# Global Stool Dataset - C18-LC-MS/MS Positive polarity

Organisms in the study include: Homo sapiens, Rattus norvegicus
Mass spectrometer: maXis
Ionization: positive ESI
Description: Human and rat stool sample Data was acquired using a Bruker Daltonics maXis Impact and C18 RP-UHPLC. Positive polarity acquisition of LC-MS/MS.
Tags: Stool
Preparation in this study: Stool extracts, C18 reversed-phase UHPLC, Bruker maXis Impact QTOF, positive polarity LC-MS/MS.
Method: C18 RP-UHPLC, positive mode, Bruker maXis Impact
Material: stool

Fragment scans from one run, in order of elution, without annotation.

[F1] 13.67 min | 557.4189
Product m/z: 119.0783; 144.0733; 179.0894; 223.0879; 256.2404; 262.2476; 282.2740; 301.1267; 303.1998; 327.9371; 439.0978; 453.8605; 493.0769; 514.9958; 519.4622; 540.4462; 555.3722; 557.4189
rel. int.: 3; 3; 3; 3; 3; 3; 3; 3; 3; 3; 3; 3; 3; 3; 3; 3; 3; 100

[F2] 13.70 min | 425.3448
Product m/z: 58.9630; 146.9937; 153.0162; 156.9744; 158.9869; 167.0350; 169.0460; 185.0076; 186.9814; 199.0115; 203.0086; 212.0208; 213.0365; 243.1310; 313.2212; 377.3380; 399.0956; 425.3437
rel. int.: 5; 5; 13; 5; 6; 5; 7; 8; 5; 6; 6; 5; 5; 6; 5; 5; 5; 100

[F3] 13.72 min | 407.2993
Product m/z: 66.9859; 101.0690; 112.9977; 173.1330; 191.1109; 195.0633; 205.1257; 213.1859; 222.1148; 243.1156; 255.2032; 273.1775; 297.2514; 319.2594; 337.2235; 345.2167; 349.1872; 407.3022
rel. int.: 11; 10; 11; 11; 11; 10; 11; 10; 13; 10; 10; 13; 10; 14; 10; 13; 11; 100

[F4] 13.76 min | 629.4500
Product m/z: 178.0907; 184.8888; 191.1305; 207.1381; 296.9608; 333.1835; 337.2288; 338.2303; 339.2296; 351.2305; 352.2548; 461.5622; 531.4091; 571.2373; 580.4622; 626.5244; 627.4434; 629.4521
rel. int.: 10; 10; 9; 9; 12; 14; 13; 12; 9; 12; 9; 10; 10; 9; 9; 11; 26; 100

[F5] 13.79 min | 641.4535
Product m/z: 105.8463; 180.1101; 189.1161; 199.0146; 202.9711; 205.1205; 207.0952; 298.1026; 339.1800; 346.1970; 347.2122; 347.2665; 611.8949; 622.4573; 638.4121; 638.4531; 639.4291; 641.4570
rel. int.: 14; 18; 14; 16; 14; 14; 15; 14; 14; 17; 17; 19; 15; 14; 16; 15; 34; 100

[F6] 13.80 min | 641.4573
Product m/z: 104.0401; 109.0292; 162.9183; 205.1158; 264.2635; 294.2401; 334.2531; 346.1955; 348.2216; 393.7257; 422.1985; 429.2114; 556.3884; 569.3755; 572.3678; 639.3062; 639.4447; 641.4477
rel. int.: 13; 15; 11; 10; 17; 11; 12; 12; 10; 11; 10; 11; 10; 11; 10; 11; 20; 100

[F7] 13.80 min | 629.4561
Product m/z: 115.0694; 115.0854; 170.0970; 245.1221; 299.1361; 319.2066; 333.1915; 334.1908; 349.2176; 353.3825; 380.2359; 419.1327; 455.3987; 460.7889; 609.5089; 627.4366; 627.4924; 629.4558
rel. int.: 12; 11; 11; 10; 10; 11; 10; 13; 12; 14; 11; 10; 11; 10; 12; 16; 11; 100

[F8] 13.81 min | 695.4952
Product m/z: 145.0866; 149.0882; 163.1396; 164.1409; 191.8950; 280.2669; 281.1061; 328.8374; 343.2127; 380.6624; 395.2432; 396.2487; 447.3371; 533.6494; 693.3732; 693.4540; 693.4935; 695.4999
rel. int.: 12; 14; 13; 13; 14; 19; 14; 15; 15; 14; 100; 22; 14; 13; 18; 20; 19; 97

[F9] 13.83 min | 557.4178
Product m/z: 113.1391; 153.0529; 177.0703; 205.1197; 215.1375; 261.1259; 264.9156; 299.1732; 310.0627; 315.2963; 317.2345; 344.0982; 359.2499; 371.1313; 415.4084; 515.3598; 555.3917; 557.4208
rel. int.: 11; 10; 9; 11; 11; 12; 11; 9; 10; 10; 14; 9; 9; 9; 10; 10; 23; 100

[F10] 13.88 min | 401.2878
Product m/z: 95.0818; 133.0665; 144.0638; 154.0017; 165.1205; 166.1284; 177.1122; 184.8819; 220.2146; 270.1215; 284.2900; 331.2138; 343.2070; 344.1178; 355.3592; 359.2059; 399.2994; 401.2892
rel. int.: 12; 10; 9; 11; 11; 11; 9; 11; 10; 9; 9; 12; 11; 10; 9; 10; 25; 100

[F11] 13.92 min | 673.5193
Product m/z: 135.1106; 163.1378; 181.1111; 213.1534; 215.1716; 227.1324; 245.1439; 265.2479; 283.2540; 309.2440; 310.2527; 337.2385; 338.2423; 355.2520; 356.2517; 357.2668; 373.2664; 671.4504
rel. int.: 9; 9; 10; 9; 12; 13; 23; 11; 13; 61; 25; 32; 11; 100; 31; 19; 16; 9

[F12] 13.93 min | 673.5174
Product m/z: 125.0940; 145.0928; 159.1122; 161.1224; 175.1418; 176.1500; 221.1444; 227.1333; 245.1449; 309.2444; 319.2381; 337.2407; 339.2578; 355.2497; 356.2523; 357.2637; 373.2678; 387.1032
rel. int.: 9; 14; 8; 9; 11; 9; 10; 15; 8; 26; 10; 48; 8; 100; 24; 21; 11; 8

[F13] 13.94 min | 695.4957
Product m/z: 107.9607; 108.0785; 118.0888; 249.1150; 253.1722; 321.2238; 395.2153; 427.2878; 438.2807; 495.7984; 496.3163; 631.1592; 663.7130; 678.5568; 679.4473; 692.7482; 693.4800; 695.4990
rel. int.: 9; 10; 10; 13; 9; 15; 14; 10; 10; 9; 10; 9; 10; 12; 11; 20; 81; 100

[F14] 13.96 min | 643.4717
Product m/z: 96.0124; 165.0770; 207.1290; 221.1065; 249.1390; 261.1382; 278.2111; 319.1792; 331.2166; 332.2237; 348.2066; 349.1891; 350.2341; 369.7950; 497.7578; 640.4409; 641.4573; 643.4683
rel. int.: 8; 13; 18; 16; 10; 11; 11; 11; 15; 9; 16; 11; 20; 8; 8; 16; 78; 100

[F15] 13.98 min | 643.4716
Product m/z: 192.0993; 221.1085; 221.1344; 235.1677; 249.1326; 331.3336; 332.2206; 333.2482; 334.2054; 335.2200; 342.2108; 343.2228; 350.2298; 561.4084; 640.2781; 640.4467; 641.4504; 643.4700
rel. int.: 8; 12; 9; 9; 10; 9; 10; 13; 8; 9; 9; 12; 17; 9; 8; 12; 87; 100

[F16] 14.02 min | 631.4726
Product m/z: 119.0739; 135.1100; 149.1004; 181.2049; 193.1140; 233.1535; 277.1245; 279.1566; 291.1252; 317.7690; 337.2158; 347.2145; 351.2495; 353.2462; 603.8471; 617.5023; 629.4562; 631.4680
rel. int.: 14; 13; 15; 13; 14; 13; 13; 13; 14; 14; 14; 13; 41; 18; 13; 14; 55; 100

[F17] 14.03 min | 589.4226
Product m/z: 137.1232; 167.1289; 167.1777; 221.1120; 231.1486; 238.1117; 299.1251; 323.2048; 342.2799; 349.2271; 401.2701; 419.2466; 532.3849; 534.9011; 571.4504; 581.6546; 587.4012; 589.4258
rel. int.: 11; 12; 11; 14; 15; 12; 12; 19; 19; 13; 12; 14; 12; 14; 13; 12; 32; 100

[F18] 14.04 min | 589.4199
Product m/z: 91.0588; 133.0777; 171.0990; 215.1786; 235.1852; 275.1226; 289.2085; 299.1276; 299.2287; 324.2253; 349.1909; 375.2097; 389.2575; 404.1987; 551.3964; 586.3856; 587.4067; 589.4282
rel. int.: 10; 10; 14; 11; 12; 10; 14; 14; 10; 14; 12; 10; 10; 12; 11; 10; 19; 100

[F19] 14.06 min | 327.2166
Product m/z: 105.0664; 133.0984; 139.0876; 158.1433; 161.0688; 171.1094; 171.9972; 177.1552; 204.8639; 223.0935; 238.8737; 242.2424; 251.1838; 256.2750; 302.0410; 325.1408; 325.1932; 327.2200
rel. int.: 9; 11; 11; 9; 11; 10; 9; 10; 9; 9; 14; 10; 9; 9; 9; 9; 20; 100

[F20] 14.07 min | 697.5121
Product m/z: 85.0317; 156.0853; 161.1193; 166.1229; 189.1621; 256.9596; 267.2537; 321.2298; 322.2309; 323.2442; 382.2188; 397.2609; 398.2680; 412.0653; 428.3000; 453.3137; 695.4988; 697.5062
rel. int.: 10; 10; 9; 9; 9; 10; 9; 70; 19; 26; 10; 55; 29; 9; 9; 9; 76; 100

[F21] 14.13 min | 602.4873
Product m/z: 107.0789; 125.0888; 155.1233; 158.9604; 163.1044; 173.1227; 175.1450; 177.1896; 187.1309; 281.2160; 303.2202; 339.2342; 353.2581; 420.2115; 457.3517; 583.4245; 586.4628; 602.4898
rel. int.: 7; 9; 8; 8; 7; 8; 8; 7; 7; 7; 7; 7; 13; 7; 7; 7; 8; 100

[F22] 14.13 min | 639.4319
Product m/z: 101.0670; 157.1127; 194.1096; 242.2981; 300.9642; 331.2065; 344.1541; 347.2147; 349.2171; 350.2207; 354.9721; 380.2861; 413.4586; 427.1176; 579.1210; 593.2745; 602.4164; 639.4394
rel. int.: 29; 31; 39; 30; 28; 34; 43; 29; 39; 40; 29; 33; 31; 28; 30; 38; 34; 100

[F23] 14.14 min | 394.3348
Product m/z: 106.0625; 134.0921; 135.0945; 281.2014; 322.2439; 323.2484; 324.2502; 394.3344
rel. int.: 1; 20; 2; 1; 3; 5; 1; 100

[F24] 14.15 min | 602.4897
Product m/z: 109.0647; 117.0718; 119.0827; 124.0707; 135.1127; 161.1247; 177.1125; 203.1411; 223.1683; 261.2059; 321.2359; 351.2415; 358.1369; 401.3514; 408.1014; 554.4762; 599.9224; 602.4974
rel. int.: 8; 8; 8; 7; 8; 8; 8; 9; 8; 8; 8; 10; 7; 8; 8; 9; 7; 100

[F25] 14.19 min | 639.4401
Product m/z: 165.1239; 203.1268; 217.1106; 234.1564; 245.2157; 268.0998; 278.1482; 281.2464; 327.1673; 331.2173; 344.1721; 347.2066; 349.2213; 349.2473; 539.4579; 560.2920; 637.4173; 639.4344
rel. int.: 26; 23; 32; 20; 20; 21; 20; 23; 22; 26; 27; 33; 24; 26; 22; 23; 24; 100

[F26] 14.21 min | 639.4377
Product m/z: 177.0894; 207.0893; 221.1032; 231.2093; 249.1303; 287.1608; 314.1830; 317.1495; 321.2191; 346.2026; 349.0096; 349.2192; 415.3040; 437.1715; 513.3531; 637.3772; 637.4295; 639.4327
rel. int.: 17; 20; 15; 14; 18; 20; 14; 14; 19; 26; 14; 17; 14; 14; 14; 20; 24; 100

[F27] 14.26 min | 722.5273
Product m/z: 126.0842; 187.1441; 189.1454; 257.0579; 262.1340; 301.2049; 358.2218; 384.1363; 395.2247; 402.2381; 443.1316; 553.2498; 562.3478; 579.9426; 590.4587; 720.0576; 720.4963; 722.5206
rel. int.: 7; 8; 7; 7; 10; 9; 7; 8; 9; 8; 8; 7; 9; 7; 8; 8; 11; 100

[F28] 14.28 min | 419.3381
Product m/z: 111.0398; 114.0546; 125.0555; 141.0498; 146.9721; 153.0489; 154.0471; 165.0692; 174.0052; 221.0398; 223.1234; 242.0724; 265.0779; 321.1334; 365.2394; 417.1693; 417.3195; 419.3319
rel. int.: 6; 4; 8; 6; 12; 100; 11; 4; 4; 4; 7; 5; 5; 8; 4; 4; 4; 9

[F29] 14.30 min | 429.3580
Product m/z: 135.0770; 137.0890; 150.0887; 163.1049; 165.0855; 166.0850; 175.1044; 177.0840; 177.1242; 178.0865; 191.0992; 192.1028; 205.1145; 219.1292; 220.1313; 427.3046; 427.3348; 429.3549
rel. int.: 17; 18; 26; 24; 100; 23; 26; 37; 13; 15; 15; 15; 14; 13; 13; 21; 17; 22

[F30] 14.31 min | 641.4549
Product m/z: 147.1143; 161.0488; 189.0776; 191.0918; 239.1126; 261.1446; 263.1849; 317.1314; 333.2195; 347.2010; 409.2259; 425.3655; 591.2189; 599.4638; 602.0167; 605.4453; 639.4396; 641.4509
rel. int.: 7; 6; 9; 6; 8; 10; 6; 6; 8; 10; 6; 6; 7; 6; 7; 7; 34; 100

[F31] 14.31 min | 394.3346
Product m/z: 110.0257; 116.9598; 122.1408; 127.0728; 134.0380; 134.0907; 135.1149; 158.9835; 167.0338; 172.9815; 181.0764; 187.1123; 199.0199; 264.0757; 322.2406; 323.2400; 386.6621; 394.3314
rel. int.: 8; 7; 8; 7; 7; 18; 8; 8; 7; 7; 7; 15; 7; 8; 15; 9; 10; 100

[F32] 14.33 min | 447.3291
Product m/z: 137.0534; 139.0620; 151.0704; 158.0161; 164.1588; 167.9857; 200.9117; 202.9567; 205.1601; 213.9618; 231.0822; 239.2265; 273.1155; 319.2541; 387.1862; 445.3047; 445.3988; 447.3288
rel. int.: 11; 14; 21; 14; 11; 11; 13; 15; 12; 12; 12; 12; 11; 13; 11; 11; 12; 100

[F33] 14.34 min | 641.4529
Product m/z: 133.0756; 151.0655; 189.0749; 198.1209; 221.1061; 241.1210; 271.2299; 329.1909; 345.1825; 346.1956; 351.2485; 367.1224; 375.1408; 485.2953; 525.3682; 639.4310; 639.5620; 641.4507
rel. int.: 11; 13; 11; 12; 12; 13; 12; 12; 13; 17; 17; 11; 12; 11; 17; 32; 13; 100

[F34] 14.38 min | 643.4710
Product m/z: 106.0533; 146.9005; 147.1029; 192.1079; 345.1927; 347.2182; 349.2130; 395.2711; 437.7551; 459.1454; 474.1324; 514.2492; 562.8140; 628.4955; 640.4210; 641.4568; 641.5638; 643.4745
rel. int.: 6; 5; 5; 5; 5; 6; 7; 5; 5; 5; 5; 5; 5; 6; 11; 56; 5; 100

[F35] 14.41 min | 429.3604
Product m/z: 137.0929; 149.0898; 150.0911; 151.0707; 163.1054; 165.0862; 166.0878; 167.0621; 173.1262; 175.1048; 177.0817; 179.1018; 191.0993; 201.1203; 205.1151; 206.1199; 219.1324; 317.2430
rel. int.: 7; 20; 8; 7; 29; 100; 8; 7; 8; 14; 25; 10; 16; 7; 19; 8; 15; 9

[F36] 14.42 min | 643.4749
Product m/z: 165.0877; 191.9977; 293.2840; 347.2099; 349.2204; 351.2334; 373.2466; 384.1856; 445.3022; 559.8138; 601.3414; 609.6760; 612.9589; 615.3825; 641.3846; 641.4568; 641.5574; 643.4717
rel. int.: 5; 4; 5; 5; 10; 7; 4; 5; 5; 4; 5; 5; 5; 5; 8; 32; 5; 100

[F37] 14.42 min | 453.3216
Product m/z: 90.9208; 115.0549; 125.9110; 150.1099; 180.0408; 183.0189; 187.0307; 188.0338; 198.0824; 202.0865; 205.0349; 231.1072; 303.1385; 333.1783; 374.7573; 415.2813; 451.2023; 453.3266
rel. int.: 6; 6; 6; 6; 6; 7; 100; 20; 6; 6; 7; 7; 7; 6; 7; 6; 6; 20

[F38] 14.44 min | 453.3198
Product m/z: 74.8916; 99.9136; 137.1328; 156.1330; 167.9989; 176.1175; 184.0742; 187.0285; 188.0350; 188.0599; 204.9783; 205.0434; 209.0307; 220.0585; 343.2175; 413.2537; 437.0100; 453.3166
rel. int.: 5; 7; 5; 5; 5; 7; 5; 100; 10; 5; 5; 9; 5; 5; 5; 12; 6; 12

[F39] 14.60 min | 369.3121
Product m/z: 126.0310; 133.0894; 158.9845; 174.0992; 186.1075; 186.9626; 187.1163; 188.1170; 189.1569; 211.0266; 213.1300; 301.2129; 327.2176; 353.3901; 354.2959; 367.1758; 367.3144; 369.3117
rel. int.: 4; 6; 4; 4; 12; 4; 56; 11; 4; 5; 7; 4; 5; 4; 10; 5; 7; 100

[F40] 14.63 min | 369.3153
Product m/z: 70.9190; 122.0973; 174.1064; 186.1074; 187.0557; 187.1175; 188.1211; 199.1189; 200.1286; 213.1351; 241.2916; 323.1610; 327.2199; 328.2276; 354.2955; 358.7812; 363.4234; 369.3167
rel. int.: 4; 3; 4; 9; 4; 87; 9; 6; 8; 7; 4; 3; 6; 4; 9; 3; 4; 100

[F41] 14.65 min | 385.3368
Product m/z: 97.0619; 109.0620; 110.0671; 119.0766; 123.0860; 123.1121; 131.0812; 147.1121; 159.1151; 161.1303; 177.1235; 189.1551; 207.2047; 261.2454; 261.3065; 327.2946; 367.3330; 385.3376
rel. int.: 32; 100; 14; 13; 11; 12; 13; 14; 11; 18; 17; 12; 13; 13; 11; 11; 19; 50

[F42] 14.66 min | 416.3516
Product m/z: 49.0081; 122.0701; 123.0796; 137.0625; 150.0623; 151.0709; 152.0816; 159.0755; 162.0551; 167.9891; 173.0975; 176.1286; 177.0869; 191.1014; 205.1019; 219.1225; 375.1195; 416.3480
rel. int.: 9; 14; 9; 10; 46; 100; 10; 12; 9; 10; 9; 11; 10; 33; 10; 10; 9; 25

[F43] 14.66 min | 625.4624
Product m/z: 95.0802; 157.1136; 178.8003; 196.1237; 219.1310; 234.1239; 235.1199; 259.1229; 301.1729; 330.2086; 332.2218; 332.2549; 389.2442; 408.2354; 621.9968; 623.3595; 623.4435; 625.4585
rel. int.: 20; 18; 19; 18; 26; 30; 27; 17; 28; 27; 29; 31; 21; 22; 24; 38; 97; 100

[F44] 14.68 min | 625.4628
Product m/z: 190.1286; 217.1532; 233.1376; 234.1247; 249.1260; 275.1484; 287.1467; 301.2107; 330.2032; 332.2207; 333.2273; 401.2690; 402.2451; 490.1744; 497.0681; 543.0715; 623.3661; 623.4521
rel. int.: 76; 62; 47; 60; 50; 51; 37; 38; 69; 66; 72; 39; 41; 37; 38; 38; 100; 92

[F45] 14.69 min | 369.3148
Product m/z: 145.0187; 158.0092; 172.0868; 186.1109; 187.1155; 188.0685; 188.1198; 190.0171; 200.1216; 241.0819; 254.1901; 305.0729; 321.1740; 323.2292; 324.9324; 328.2156; 355.2811; 369.3134
rel. int.: 16; 12; 14; 13; 56; 12; 14; 14; 13; 12; 13; 14; 17; 15; 13; 14; 12; 100

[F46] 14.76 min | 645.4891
Product m/z: 124.0918; 144.0795; 226.9575; 299.9167; 341.1298; 343.2241; 349.2233; 351.2466; 419.2714; 425.3947; 427.9979; 535.9141; 541.3530; 554.4971; 642.4730; 643.4744; 643.6530; 645.4902
rel. int.: 6; 5; 5; 5; 4; 4; 7; 11; 4; 6; 6; 6; 5; 7; 8; 52; 6; 100

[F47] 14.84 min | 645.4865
Product m/z: 187.1377; 263.2285; 321.2351; 349.2250; 350.2195; 351.2328; 352.2445; 386.7231; 533.3792; 583.6829; 605.3953; 617.5258; 633.6335; 637.8785; 643.3839; 643.4755; 643.5610; 645.4879
rel. int.: 4; 4; 4; 9; 5; 6; 5; 4; 4; 5; 4; 5; 4; 5; 5; 20; 4; 100

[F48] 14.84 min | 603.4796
Product m/z: 142.9929; 199.1530; 249.0323; 296.1100; 321.2323; 322.2379; 323.2332; 329.2757; 351.2207; 416.3320; 433.9464; 496.8315; 509.7435; 533.4802; 600.4901; 601.3671; 601.4574; 603.4758
rel. int.: 7; 8; 8; 8; 93; 9; 7; 7; 7; 7; 7; 9; 7; 7; 8; 12; 21; 100

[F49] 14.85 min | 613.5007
Product m/z: 109.1026; 121.0937; 139.9925; 149.1207; 210.0386; 433.4496; 437.0117; 442.3153; 443.3409; 474.3174; 480.1404; 525.6766; 570.0673; 610.0308; 610.0651; 610.4261; 611.4639; 613.5035
rel. int.: 10; 12; 12; 11; 10; 9; 9; 10; 13; 10; 9; 10; 11; 12; 10; 10; 11; 100

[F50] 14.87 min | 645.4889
Product m/z: 141.0152; 147.0334; 217.1178; 234.0635; 247.2320; 323.2370; 347.1981; 349.2273; 351.2458; 427.3057; 491.2631; 542.8272; 545.5584; 560.8035; 578.4974; 628.5953; 643.4767; 645.4857
rel. int.: 4; 4; 4; 4; 4; 4; 5; 10; 5; 4; 4; 4; 4; 4; 5; 4; 16; 100

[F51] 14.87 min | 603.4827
Product m/z: 186.1141; 210.0934; 217.1649; 233.1885; 257.2070; 299.2412; 321.2319; 321.7378; 322.2322; 323.1727; 323.2406; 396.1736; 405.1175; 408.9794; 601.3870; 601.4606; 601.9086; 603.4816
rel. int.: 7; 7; 6; 6; 7; 8; 54; 6; 15; 7; 9; 7; 6; 6; 7; 12; 7; 100

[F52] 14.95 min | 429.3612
Product m/z: 109.0983; 135.0753; 137.0932; 149.0940; 163.1077; 164.0793; 165.0869; 166.0925; 177.0849; 177.1262; 179.1049; 191.1015; 192.1065; 205.1157; 206.1175; 219.1353; 303.2210; 429.3611
rel. int.: 6; 5; 14; 10; 12; 19; 100; 6; 17; 5; 7; 11; 5; 8; 6; 6; 6; 12

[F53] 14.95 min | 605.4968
Product m/z: 255.1649; 273.1768; 293.1695; 309.9610; 320.9259; 321.2277; 322.2270; 323.2456; 324.2504; 437.1849; 437.2579; 485.1547; 526.3387; 602.4506; 603.4179; 603.4539; 603.4728; 605.4991
rel. int.: 13; 12; 14; 12; 13; 23; 12; 55; 13; 13; 11; 12; 11; 16; 12; 39; 18; 100

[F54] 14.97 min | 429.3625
Product m/z: 136.0845; 137.0946; 149.0876; 159.1188; 163.1077; 164.0772; 165.0866; 166.0877; 175.1029; 176.0749; 177.0853; 189.1215; 191.1000; 192.1012; 205.1170; 233.1418; 427.3262; 429.3620
rel. int.: 8; 9; 26; 7; 16; 21; 100; 14; 17; 9; 12; 7; 16; 10; 10; 8; 7; 14

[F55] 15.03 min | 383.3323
Product m/z: 174.1171; 176.9825; 186.1109; 187.1190; 188.1189; 199.1165; 200.1237; 201.1222; 211.1286; 212.1216; 213.1283; 243.1895; 266.1270; 343.2163; 368.3070; 369.0709; 381.3168; 383.3316
rel. int.: 6; 6; 17; 75; 9; 9; 17; 7; 6; 7; 13; 6; 6; 7; 10; 6; 17; 100

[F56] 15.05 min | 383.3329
Product m/z: 131.9398; 147.0845; 185.1615; 186.1089; 187.1183; 188.1216; 199.1165; 200.1214; 213.1346; 214.1356; 241.0771; 336.1790; 341.2069; 343.2845; 344.2354; 368.3105; 381.3347; 383.3326
rel. int.: 6; 5; 6; 12; 100; 15; 8; 12; 11; 6; 5; 6; 6; 5; 5; 25; 6; 90

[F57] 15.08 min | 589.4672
Product m/z: 135.1141; 205.0855; 255.1148; 277.2004; 293.0444; 293.2010; 293.2758; 294.2004; 305.2694; 321.2299; 322.2376; 332.2489; 421.2278; 466.2118; 503.3843; 526.2079; 587.4094; 589.4655
rel. int.: 8; 9; 7; 7; 9; 99; 10; 17; 7; 47; 20; 8; 8; 7; 10; 8; 14; 100

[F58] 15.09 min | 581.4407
Product m/z: 170.0497; 201.1703; 263.2266; 277.2335; 279.0501; 283.2496; 315.1276; 325.2059; 326.2090; 343.2295; 416.4639; 490.1425; 521.2496; 534.5214; 538.2822; 578.8074; 579.3386; 581.4434
rel. int.: 10; 11; 10; 11; 10; 9; 10; 57; 11; 11; 11; 10; 12; 9; 9; 10; 36; 100

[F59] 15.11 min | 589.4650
Product m/z: 104.0474; 129.0585; 177.1283; 183.0472; 205.1169; 211.1705; 217.1921; 293.2006; 294.2045; 303.2274; 321.2263; 321.2654; 322.2316; 332.2455; 349.1545; 587.4053; 587.4426; 589.4734
rel. int.: 7; 7; 7; 8; 7; 8; 9; 58; 10; 7; 23; 8; 11; 8; 7; 11; 13; 100

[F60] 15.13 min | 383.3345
Product m/z: 172.0928; 174.1094; 186.1110; 187.1187; 188.1215; 199.1188; 200.1247; 201.1354; 213.1352; 368.3096; 369.3147; 383.3347
rel. int.: 2; 2; 5; 74; 11; 5; 4; 2; 6; 8; 3; 100
